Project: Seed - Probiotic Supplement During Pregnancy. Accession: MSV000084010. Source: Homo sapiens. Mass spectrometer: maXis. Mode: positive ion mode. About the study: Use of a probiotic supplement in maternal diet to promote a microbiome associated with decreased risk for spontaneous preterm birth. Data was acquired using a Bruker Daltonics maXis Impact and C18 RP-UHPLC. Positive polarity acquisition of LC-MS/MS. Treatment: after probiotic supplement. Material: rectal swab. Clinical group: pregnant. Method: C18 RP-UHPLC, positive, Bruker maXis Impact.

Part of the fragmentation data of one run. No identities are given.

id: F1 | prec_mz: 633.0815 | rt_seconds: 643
117.092   4
174.074   5
203.094   4
247.048   7
249.064   7
307.104   5
365.148   6
389.257   4
423.190   5
447.294   6
505.338   5
563.381   8
621.421   9
629.097   12
629.430   71
629.764   100
630.098   48
630.434   10

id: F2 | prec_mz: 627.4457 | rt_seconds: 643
117.092   9
174.074   23
175.071   9
203.095   33
232.113   22
233.112   12
249.065   22
261.135   16
262.136   12
389.252   17
438.290   11
447.294   23
505.336   10
542.013   14
563.377   10
621.421   17
624.036   100
625.039   19

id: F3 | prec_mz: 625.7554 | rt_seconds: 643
174.074   2
203.095   3
331.956   2
393.976   4
413.980   3
415.976   2
447.295   2
455.990   3
475.998   4
477.992   6
478.993   2
540.009   12
541.012   10
558.022   5
559.023   3
622.032   72
623.035   100
624.037   20

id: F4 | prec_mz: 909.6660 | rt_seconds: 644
87.044   22
99.082   34
101.097   14
108.087   63
115.076   49
117.092   98
118.096   10
137.107   33
157.124   38
166.129   13
175.134   100
176.138   12
195.152   9
233.176   51
234.180   11
291.218   12
367.271   8
425.315   15

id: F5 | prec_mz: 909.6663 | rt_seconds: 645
87.044   26
99.081   21
101.096   14
108.087   62
115.076   42
117.092   100
137.108   25
157.124   34
159.139   11
166.129   20
175.133   92
176.137   10
204.155   15
215.165   10
233.176   43
291.221   18
309.231   11
367.271   11

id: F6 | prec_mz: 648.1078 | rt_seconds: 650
115.076   1
204.092   1
232.114   1
249.066   1
261.136   1
262.140   1
284.296   1
337.107   48
338.111   8
389.256   2
447.293   1
467.321   1
481.232   1
505.341   2
539.281   1
621.422   2
634.663   2
648.109   100

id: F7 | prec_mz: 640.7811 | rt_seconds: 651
175.135   26
313.199   23
351.223   22
380.246   35
389.252   30
408.263   24
409.267   52
437.282   31
438.293   40
447.293   32
467.311   28
467.813   28
496.331   26
503.322   21
638.093   88
638.430   100
638.765   73
639.094   21

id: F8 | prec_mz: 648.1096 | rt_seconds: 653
115.076   1
174.074   1
203.093   1
232.117   1
247.052   1
249.065   1
261.137   1
313.199   1
337.107   21
338.110   2
389.255   1
409.269   1
423.195   1
447.297   1
505.341   1
563.377   1
621.424   1
648.109   100

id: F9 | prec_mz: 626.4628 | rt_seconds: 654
87.044   2
99.081   1
115.077   1
117.092   3
175.136   3
394.974   1
415.974   2
456.995   2
476.998   2
477.991   2
478.997   4
540.008   3
541.011   10
542.017   3
559.022   4
622.029   3
623.034   100
624.037   27

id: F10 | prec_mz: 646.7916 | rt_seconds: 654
117.092   11
174.073   10
175.072   10
203.095   15
232.115   22
249.063   11
261.135   12
313.200   8
337.106   100
389.253   11
409.267   17
438.292   12
447.298   20
467.312   16
496.332   9
505.335   14
563.377   12
621.433   13

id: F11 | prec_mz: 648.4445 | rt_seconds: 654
117.092   1
174.073   1
175.071   1
175.135   1
232.114   1
249.064   1
307.107   1
313.199   1
337.107   13
338.108   2
389.257   1
409.271   1
447.296   1
467.310   1
505.338   1
563.379   1
621.423   1
648.444   100

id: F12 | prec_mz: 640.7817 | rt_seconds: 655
175.134   47
351.226   52
380.248   69
389.254   76
409.269   94
409.770   43
438.290   92
438.792   51
447.295   90
467.310   100
467.813   42
496.331   67
496.832   38
505.339   42
525.354   41
638.093   76
638.429   66
638.765   42

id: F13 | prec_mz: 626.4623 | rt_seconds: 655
87.045   3
115.077   2
117.092   3
175.134   4
331.957   2
393.971   2
394.974   2
416.981   2
477.002   3
477.993   2
478.995   5
540.009   3
541.013   12
542.016   2
559.027   5
622.029   3
623.035   100
624.036   28

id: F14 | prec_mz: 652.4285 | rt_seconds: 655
247.048   5
249.064   5
307.110   4
337.107   81
338.110   13
365.146   4
447.294   4
481.232   4
505.337   5
539.271   4
563.381   4
621.423   5
648.442   13
648.778   62
649.112   100
649.447   47
649.781   12
650.120   4

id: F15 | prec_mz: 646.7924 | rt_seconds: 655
117.091   17
155.079   16
174.075   26
203.094   18
232.115   34
249.063   12
261.136   15
337.107   100
338.111   14
389.256   19
409.265   14
438.291   12
447.295   24
467.312   27
505.332   19
563.378   18
621.427   14
643.453   12

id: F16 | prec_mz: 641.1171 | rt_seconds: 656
117.092   52
175.134   41
313.199   38
351.228   39
371.240   34
380.249   79
389.252   77
409.269   79
409.771   50
438.290   96
438.792   51
447.295   100
467.312   92
467.811   58
496.332   73
505.338   47
525.351   45
638.096   41

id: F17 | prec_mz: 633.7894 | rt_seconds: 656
87.045   44
99.081   45
108.086   91
115.076   34
117.092   100
137.108   43
157.123   55
166.129   43
175.133   54
233.175   35
331.212   30
389.252   58
429.282   19
447.297   75
448.300   16
505.338   54
563.380   38
621.422   46

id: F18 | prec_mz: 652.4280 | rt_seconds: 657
191.024   4
247.050   4
249.063   4
337.107   51
338.109   7
423.191   4
447.298   4
505.337   5
539.278   4
563.380   5
597.313   3
621.425   4
648.443   9
648.777   66
649.112   100
649.447   46
649.783   13
650.116   4

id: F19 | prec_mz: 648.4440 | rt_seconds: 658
117.092   1
174.072   1
232.116   1
249.064   1
337.107   5
338.110   1
389.256   1
409.271   1
438.290   1
447.296   1
467.312   1
505.339   1
563.378   1
621.423   1
648.444   100

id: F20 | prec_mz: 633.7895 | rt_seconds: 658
87.045   55
99.081   34
108.086   99
115.076   44
117.092   100
137.107   46
157.124   67
166.129   35
175.134   70
195.150   33
233.178   37
371.242   21
389.253   52
447.296   65
448.297   22
505.337   69
563.380   53
621.422   42

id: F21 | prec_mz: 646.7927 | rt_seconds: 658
155.081   18
174.074   32
175.073   16
203.093   36
232.115   39
233.115   16
249.065   21
261.138   18
337.106   100
365.150   19
389.252   27
409.265   21
438.289   23
447.295   39
467.312   21
505.339   28
563.382   32
621.425   32

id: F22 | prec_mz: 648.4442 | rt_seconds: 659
117.093   1
174.073   1
203.095   1
249.063   1
337.107   4
389.254   1
409.267   1
438.290   1
447.295   1
467.310   1
505.336   1
563.379   1
621.419   1
648.444   100

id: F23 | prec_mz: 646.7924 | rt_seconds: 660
117.092   18
155.080   18
157.123   17
174.073   22
203.094   25
232.116   25
233.113   23
337.107   100
380.249   36
389.254   23
409.271   21
438.290   23
447.294   41
467.313   22
496.334   20
505.340   29
563.380   29
621.420   37

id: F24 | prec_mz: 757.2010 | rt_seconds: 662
117.093   33
157.103   25
184.076   32
380.249   30
380.752   28
389.251   30
409.269   69
438.289   100
438.790   47
447.295   40
467.306   53
467.813   30
496.331   62
496.831   42
525.354   48
525.853   33
554.376   59
583.398   31

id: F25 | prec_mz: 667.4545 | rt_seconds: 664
115.964   3
117.960   2
174.075   2
203.093   3
232.113   2
233.117   1
250.253   4
261.135   3
264.268   5
291.152   1
325.199   2
365.138   3
447.295   2
648.107   3
648.447   3
648.777   2
664.464   2
667.456   100

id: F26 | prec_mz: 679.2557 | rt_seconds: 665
115.963   2
243.101   1
244.103   1
337.107   46
338.109   11
339.113   1
365.138   100
366.142   27
367.142   4
411.357   1
648.108   3
648.443   5
648.783   3
649.109   2
657.775   1
677.445   2

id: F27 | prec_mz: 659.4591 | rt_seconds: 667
115.077   10
379.239   8
380.247   13
389.254   11
408.262   11
408.766   8
409.269   14
437.280   12
438.290   23
447.298   11
467.310   12
467.810   7
495.327   9
496.331   10
505.341   10
524.345   9
657.441   94
657.776   100

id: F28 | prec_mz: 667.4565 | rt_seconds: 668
331.206   1
389.256   1
438.290   1
467.810   1
648.443   1
648.783   1
667.457   100

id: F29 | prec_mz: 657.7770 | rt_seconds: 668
115.076   8
351.227   6
380.252   13
389.253   11
409.270   15
437.285   8
438.291   14
438.791   8
445.280   6
447.297   11
466.303   11
467.311   13
467.811   7
495.322   7
496.332   13
505.342   7
525.353   11
657.776   100

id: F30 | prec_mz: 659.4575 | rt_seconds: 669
117.092   10
175.134   11
351.224   8
379.238   10
380.250   18
389.254   12
408.260   9
409.270   21
409.774   14
437.283   11
438.291   14
438.792   9
447.297   15
467.313   21
496.332   14
496.837   9
657.442   92
657.776   100

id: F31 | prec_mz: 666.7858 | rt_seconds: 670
232.117   2
261.135   2
365.139   2
380.246   2
389.253   3
409.270   3
409.771   2
438.287   3
447.295   4
467.312   3
496.333   2
505.338   3
563.387   2
621.419   2
648.458   1
663.467   2
664.479   1
666.787   100

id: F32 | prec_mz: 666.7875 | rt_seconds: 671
174.075   2
250.254   2
365.138   2
380.249   4
389.252   5
409.270   5
409.773   3
438.290   3
447.296   5
467.313   4
496.330   4
496.832   2
505.339   3
563.375   2
621.418   4
648.108   2
663.468   3
666.785   100

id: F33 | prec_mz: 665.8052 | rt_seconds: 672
117.093   47
313.200   47
351.227   51
389.254   71
409.270   74
409.770   56
438.292   94
438.797   58
447.299   80
467.310   100
496.331   65
496.843   44
505.337   70
525.353   68
563.377   58
621.427   68
662.471   44
663.466   50

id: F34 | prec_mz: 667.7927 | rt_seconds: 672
447.296   1
667.793   100

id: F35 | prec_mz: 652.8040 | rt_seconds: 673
87.044   8
99.081   7
108.086   10
115.075   7
117.091   11
157.124   8
166.129   9
175.135   7
233.179   5
331.212   4
337.107   100
338.111   15
389.249   6
447.293   10
505.343   8
563.377   6
649.112   5
649.445   9

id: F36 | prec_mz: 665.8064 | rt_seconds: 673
313.202   43
351.228   40
380.246   36
389.255   98
409.268   75
438.289   73
447.296   91
467.309   100
496.335   58
496.831   48
505.340   86
525.356   49
563.380   69
621.429   68
662.484   43
662.799   39
663.467   56

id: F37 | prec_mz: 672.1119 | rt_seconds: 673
174.072   2
191.023   2
247.050   3
249.060   3
305.091   2
307.105   2
365.148   2
505.342   2
563.384   2
621.413   2
667.793   5
668.127   18
668.461   100
668.795   91
669.131   42
669.462   8
669.797   3
672.117   13

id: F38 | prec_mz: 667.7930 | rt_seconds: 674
666.786   3
667.121   3
667.458   88
667.793   100
668.127   63

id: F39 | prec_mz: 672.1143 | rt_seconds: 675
174.074   2
247.049   2
307.105   2
365.147   2
423.191   1
481.230   2
505.338   2
563.382   2
621.425   2
667.455   2
667.794   5
668.127   19
668.461   100
668.796   90
669.129   43
669.466   9
669.796   3
672.118   14

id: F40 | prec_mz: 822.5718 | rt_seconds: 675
322.209   1
380.245   1
438.291   1
525.362   1
525.859   1
667.458   2
667.793   5
668.128   1
764.193   5
764.532   5
764.868   3
765.196   2
765.525   2
765.875   1
822.572   100

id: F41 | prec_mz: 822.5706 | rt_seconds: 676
117.962   1
119.957   1
337.108   1
447.297   1
525.363   1
583.384   1
667.456   5
667.790   4
668.120   4
668.455   2
668.796   1
764.197   3
764.530   8
764.871   3
765.198   2
765.537   1
795.549   1
822.573   100

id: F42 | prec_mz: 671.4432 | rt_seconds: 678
667.458   5
667.792   63
668.127   100
668.461   67
668.795   23
669.130   7
669.464   2

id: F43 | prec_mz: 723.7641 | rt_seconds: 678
337.106   2
495.270   2
551.336   3
607.403   1
663.451   2
666.967   1
667.457   89
667.791   100
668.127   76
668.461   26
668.799   8
669.134   3
669.461   1
685.351   2
685.442   96
686.443   27
687.446   6
720.816   1

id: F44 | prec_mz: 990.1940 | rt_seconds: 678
117.093   1
667.460   2
667.786   1
668.126   2
737.509   1
990.193   100

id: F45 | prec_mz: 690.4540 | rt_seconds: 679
426.734   1
667.458   89
667.613   1
667.675   1
667.718   1
667.793   100
668.126   71
668.460   29
668.794   8
669.127   4
672.119   1
686.459   5
686.803   28
687.140   43
687.459   55
687.808   12
688.144   5
688.453   11

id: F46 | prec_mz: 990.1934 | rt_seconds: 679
667.449   2
667.795   2
668.124   1
668.461   1
737.509   1
764.534   1
783.878   1
987.731   1
988.679   1
990.194   100

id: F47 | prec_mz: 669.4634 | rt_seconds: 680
667.458   89
667.793   100

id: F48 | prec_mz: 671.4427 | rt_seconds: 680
667.458   6
667.793   62
668.127   100
668.462   69
668.796   23
669.129   8
669.467   2

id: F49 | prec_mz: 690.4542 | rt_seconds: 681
247.057   1
337.109   1
667.458   78
667.794   100
668.127   63
668.462   33
668.796   9
669.124   3
672.112   2
686.137   2
686.462   7
686.804   40
687.139   76
687.265   2
687.471   68
687.810   25
688.146   9
688.466   5

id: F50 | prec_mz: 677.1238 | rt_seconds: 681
115.077   2
175.134   2
337.109   37
338.117   3
365.140   59
366.146   11
379.241   3
387.238   3
389.257   2
408.266   3
408.773   3
445.278   2
466.306   4
495.321   4
661.456   5
661.788   5
662.122   4
677.125   100

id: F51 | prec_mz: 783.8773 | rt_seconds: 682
129.990   1
337.105   1
438.793   1
667.393   1
667.458   12
667.792   14
668.124   8
668.467   4
668.795   2
764.201   5
764.531   4
764.865   4
765.202   2
765.542   2
781.208   2
781.529   1
782.184   3
783.877   100

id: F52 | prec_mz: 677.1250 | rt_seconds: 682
115.077   3
337.106   29
338.111   5
341.214   2
365.139   66
366.142   7
379.239   3
387.241   3
408.264   2
437.282   3
438.287   2
445.279   3
466.301   3
524.344   3
661.448   5
661.796   6
662.121   3
677.124   100

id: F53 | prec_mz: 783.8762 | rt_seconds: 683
337.106   2
667.458   8
667.790   8
668.133   6
668.462   3
686.471   1
687.153   1
764.192   3
764.527   2
764.868   3
765.198   2
779.626   1
781.196   1
781.525   1
782.193   3
783.877   100

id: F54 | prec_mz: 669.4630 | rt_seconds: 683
667.458   89
667.792   100

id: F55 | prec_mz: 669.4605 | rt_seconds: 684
667.458   91
667.793   100

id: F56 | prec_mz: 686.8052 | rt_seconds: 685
667.456   7
667.792   8
668.129   3
668.460   1
668.804   1
686.805   100

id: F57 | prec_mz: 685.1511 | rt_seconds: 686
313.202   12
337.104   8
365.134   6
380.244   6
437.284   8
438.289   5
447.298   7
467.312   9
467.821   8
505.343   6
554.368   7
563.377   6
622.429   7
667.460   74
667.792   100
668.125   35
679.467   7
682.215   6

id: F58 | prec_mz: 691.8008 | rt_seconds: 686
330.841   2
387.238   2
667.460   91
667.724   2
667.794   100
668.127   61
668.464   26
668.797   12
669.128   3
679.466   3
687.470   8
687.813   16
688.143   38
688.479   24
688.805   9
689.141   5
689.612   5
691.798   33

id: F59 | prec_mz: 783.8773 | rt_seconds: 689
119.957   1
216.929   1
496.331   1
525.859   1
583.399   1
667.470   1
668.456   1
676.786   1
686.809   3
687.137   2
687.471   1
687.806   1
764.207   1
764.533   2
764.862   1
781.168   1
782.195   2
783.878   100

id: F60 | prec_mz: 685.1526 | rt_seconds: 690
233.178   25
380.248   27
389.256   53
409.273   53
467.314   46
496.334   48
563.387   30
621.428   33
667.457   95
667.792   100
668.130   40
679.469   31
681.829   26

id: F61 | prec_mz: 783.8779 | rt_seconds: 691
80.947   1
129.987   1
157.127   1
158.969   1
467.317   1
686.803   4
687.143   4
687.479   3
687.812   1
691.797   1
738.501   1
764.528   1
781.201   1
782.189   1
783.877   100

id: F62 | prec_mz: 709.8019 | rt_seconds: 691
365.139   27
366.141   7
667.464   2
686.135   6
686.467   4
686.804   88
686.974   2
687.139   100
687.475   59
687.806   28
688.146   8
688.461   2
688.808   2
706.156   2
706.484   2
706.814   2
707.170   5
708.174   4

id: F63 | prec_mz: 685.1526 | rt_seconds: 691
331.211   42
380.246   64
389.253   50
409.269   100
438.292   43
447.290   72
467.311   57
496.335   60
496.833   40
505.338   61
525.355   49
563.380   51
621.420   55
667.455   68
679.466   51
681.893   46

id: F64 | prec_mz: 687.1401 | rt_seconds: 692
686.135   4
686.468   4
686.805   88
687.140   100
687.475   65

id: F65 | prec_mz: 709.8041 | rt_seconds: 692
226.955   2
365.139   22
366.141   5
667.787   1
686.143   2
686.470   3
686.805   81
687.140   100
687.474   69
687.808   35
688.143   11
688.471   4
706.147   4
706.484   2
706.813   2
707.171   4
707.494   2
708.180   2

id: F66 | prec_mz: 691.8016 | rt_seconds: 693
642.438   1
642.773   1
662.117   1
667.459   9
667.795   9
668.131   4
668.464   3
686.804   2
687.143   6
687.473   9
687.808   28
688.144   100
688.477   67
688.810   34
689.146   6
689.471   2
689.622   2
691.799   54

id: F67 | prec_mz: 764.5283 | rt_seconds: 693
108.086   4
117.095   3
226.951   7
686.809   29
687.143   37
687.474   20
687.820   6
688.140   6
762.539   4
764.533   100

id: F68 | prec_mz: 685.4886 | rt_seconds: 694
371.243   41
389.253   51
409.270   67
409.775   52
438.292   64
447.294   100
467.313   76
467.811   39
496.336   66
496.845   38
505.336   67
525.352   47
554.381   43
563.382   63
621.427   53
667.455   50
679.464   78
680.467   48

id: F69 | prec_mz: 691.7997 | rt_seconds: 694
158.964   1
661.455   1
667.454   5
667.792   4
668.125   2
668.461   2
686.801   1
687.137   6
687.472   8
687.808   26
688.142   100
688.477   62
688.813   23
689.145   5
689.476   2
689.591   1
689.826   1
691.800   40

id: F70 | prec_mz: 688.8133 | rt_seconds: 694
686.466   2
686.806   85
687.140   100

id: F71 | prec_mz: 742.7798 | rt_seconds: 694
129.988   2
158.965   1
226.956   3
265.964   1
686.438   1
686.805   75
687.013   1
687.141   100
687.237   1
687.473   59
687.566   1
687.809   28
688.148   7
688.478   3
739.503   1
739.842   1
740.146   1

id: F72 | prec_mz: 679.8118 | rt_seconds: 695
117.092   39
313.200   35
337.108   48
351.227   32
365.139   100
371.243   36
380.249   58
389.254   51
409.268   81
409.773   41
438.293   91
438.794   51
447.295   55
467.312   71
467.815   45
496.333   80
525.354   43
525.857   32

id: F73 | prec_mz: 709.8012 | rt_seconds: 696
365.139   9
366.142   2
686.805   81
687.140   100
687.474   68
687.809   28
688.144   12
688.476   3
691.464   1
706.151   6
706.480   7
706.817   3
707.163   1
707.493   1
708.173   1

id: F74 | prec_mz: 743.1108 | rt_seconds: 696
129.989   1
226.953   2
337.108   3
682.555   1
686.805   91
687.012   1
687.073   2
687.140   100
687.473   59
687.808   26
688.142   8
688.350   1
688.475   4
691.787   1
696.492   1
700.989   1
740.489   1
